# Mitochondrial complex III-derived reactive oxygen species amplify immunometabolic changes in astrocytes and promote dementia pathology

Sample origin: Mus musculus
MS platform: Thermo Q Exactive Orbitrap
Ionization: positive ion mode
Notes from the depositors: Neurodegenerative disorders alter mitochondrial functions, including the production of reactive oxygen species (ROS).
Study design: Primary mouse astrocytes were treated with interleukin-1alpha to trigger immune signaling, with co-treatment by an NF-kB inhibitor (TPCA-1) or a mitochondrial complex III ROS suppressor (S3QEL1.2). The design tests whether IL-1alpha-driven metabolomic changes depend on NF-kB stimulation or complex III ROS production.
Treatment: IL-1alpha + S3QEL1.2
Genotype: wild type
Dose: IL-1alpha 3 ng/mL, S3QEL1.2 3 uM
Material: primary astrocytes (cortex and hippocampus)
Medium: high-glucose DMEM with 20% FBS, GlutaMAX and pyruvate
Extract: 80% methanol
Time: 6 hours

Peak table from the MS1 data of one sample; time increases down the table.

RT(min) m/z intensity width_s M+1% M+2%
10.96 170.092 3.4e5 19 - -
10.96 734.568 3.3e5 24 51 -
10.96 150.058 3.0e5 7 - -
10.96 233.061 2.8e5 9 - -
10.96 142.948 2.7e5 13 - -
10.96 182.081 2.5e5 19 - -
10.96 133.097 2.2e5 7 - -
10.96 244.092 1.9e5 13 - -
10.96 378.115 1.9e5 9 - -
10.96 156.082 1.8e5 14 - -
10.96 160.060 1.6e5 7 - -
10.96 360.086 1.6e5 7 - -
10.96 813.682 1.5e5 19 - -
10.96 331.038 1.5e5 6 - -
10.96 161.128 1.4e5 17 - -
10.96 130.097 1.3e5 7 - -
10.96 99.055 1.3e5 9 - -
10.96 204.086 1.3e5 20 - -
10.96 166.097 1.2e5 28 - -
10.96 220.081 1.1e5 13 - -
10.96 141.066 1.0e5 17 - -
10.96 111.092 1.0e5 13 - -
10.96 133.105 9.5e4 11 - -
10.96 165.113 8.8e4 27 - -
10.96 183.974 8.4e4 8 - -
10.96 153.066 8.3e4 6 - -
10.96 204.123 8.3e4 9 - -
10.96 128.107 8.0e4 13 - -
10.96 362.083 7.3e4 13 - -
10.96 152.032 6.4e4 11 - -
10.96 787.666 6.0e4 8 - -
10.96 144.102 4.2e4 12 - -
10.96 264.089 3.7e4 9 - -
10.98 72.081 4.1e5 15 - -
10.98 177.100 2.6e5 8 - -
10.98 294.061 2.1e5 7 - -
10.98 200.103 1.8e5 9 - -
10.98 115.086 1.7e5 9 - -
10.98 385.128 1.5e5 8 - -
10.98 284.171 1.4e5 9 - -
